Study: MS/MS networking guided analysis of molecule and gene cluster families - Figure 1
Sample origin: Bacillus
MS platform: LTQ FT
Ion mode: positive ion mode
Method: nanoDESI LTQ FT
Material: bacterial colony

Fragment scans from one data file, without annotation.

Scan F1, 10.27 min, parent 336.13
# Abundant (33-100%)
317.177; 318.162
# Less abundant (8-33%)
275.141; 199.150; 319.269; 291.276; 326.218; 290.145; 305.130; 289.081; 276.213; 307.224; 327.037; 245.202; 235.250; 261.085; 255.126; 329.255
# Low abundance (0-8%)
179.221; 204.111; 237.233; 205.075

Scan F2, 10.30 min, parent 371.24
# Abundant (33-100%)
281.170; 352.218; 250.224; 353.171
# Less abundant (8-33%)
254.223; 280.198; 354.213; 326.244; 310.045; 325.224; 324.055
# Low abundance (0-8%)
297.267; 241.175; 282.087; 272.257; 251.253; 327.211; 341.093; 310.958; 308.295; 340.235; 328.361

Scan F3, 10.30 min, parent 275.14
# Abundant (33-100%)
265.095; 256.151; 228.059; 257.226
# Less abundant (8-33%)
184.068; 193.245; 186.177; 244.192; 265.740; 258.253; 215.193; 230.138; 214.153; 229.149
# Low abundance (0-8%)
247.240; 238.032; 163.113; 156.169; 235.220; 158.195; 204.236; 129.111

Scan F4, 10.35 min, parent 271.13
# Abundant (33-100%)
227.150; 182.124; 200.103
# Less abundant (8-33%)
263.013; 253.192
# Low abundance (0-8%)
225.195; 261.971; 252.261; 191.216; 165.150; 254.156; 136.177; 226.160; 261.037; 211.266

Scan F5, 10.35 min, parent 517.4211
# Abundant (33-100%)
426.441; 507.575
# Less abundant (8-33%)
345.157; 435.209; 443.328; 427.240; 345.831; 508.555; 435.976; 354.322; 434.306; 486.493; 264.119; 500.179; 499.287; 498.393
# Low abundance (0-8%)
457.029; 428.072; 471.257; 336.233; 506.683; 467.321

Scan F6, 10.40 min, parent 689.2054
# Abundant (33-100%)
509.167; 527.245; 629.264
# Less abundant (8-33%)
347.206; 671.279; 365.146; 510.302; 630.262; 528.287; 569.209
# Low abundance (0-8%)
672.241; 670.198; 467.208; 676.259; 517.468; 435.063; 348.164

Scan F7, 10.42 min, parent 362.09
# Abundant (33-100%)
272.228; 281.249
# Less abundant (8-33%)
352.944; 344.207; 343.178; 352.151; 355.284; 353.758
# Low abundance (0-8%)
345.099; 326.263; 300.847; 325.379; 263.196; 271.059; 315.094; 332.207; 316.264; 302.324; 292.852; 317.039; 346.254; 312.704

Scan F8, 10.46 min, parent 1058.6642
# Abundant (33-100%)
814.638; 707.629; 945.614
# Less abundant (8-33%)
463.428; 594.551; 742.680; 986.712; 1040.701; 391.483; 815.552; 1030.710
# Low abundance (0-8%)
481.454; 708.702; 946.655; 832.598; 671.633; 987.697; 960.725; 915.700; 716.648

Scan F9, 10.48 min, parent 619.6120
# Abundant (33-100%)
338.387; 282.311
# Less abundant (8-33%)
600.396; 601.350; 602.292; 610.587
# Low abundance (0-8%)
609.499; 529.083; 321.315; 505.542; 439.304; 559.218; 603.433; 528.293; 574.399; 583.500; 589.296; 536.003; 487.424; 575.296; 423.062; 611.371

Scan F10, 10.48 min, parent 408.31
# Abundant (33-100%)
390.228
# Less abundant (8-33%)
391.183; 250.200; 389.238; 372.267; 180.119; 362.334; 349.178; 348.079; 266.189
# Low abundance (0-8%)
347.157; 371.452; 363.273; 232.192; 221.174; 215.225; 373.353; 392.253; 365.286; 324.254; 233.099; 361.340

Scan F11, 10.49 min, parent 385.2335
# Abundant (33-100%)
367.236; 366.230; 287.230; 368.227; 204.135; 378.214; 325.283; 295.219; 203.042; 375.087; 377.099
# Less abundant (8-33%)
376.105; 340.160; 273.120; 272.118; 269.329; 265.000; 294.317; 355.186; 354.159; 237.197; 348.253

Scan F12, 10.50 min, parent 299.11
# Abundant (33-100%)
271.072; 211.140; 281.208
# Less abundant (8-33%)
280.254; 225.127; 208.115; 272.105; 254.144; 226.179; 289.356; 255.178; 282.268; 136.133
# Low abundance (0-8%)
212.071; 252.124; 210.177; 238.992; 253.207; 152.121; 179.153; 213.187; 268.284
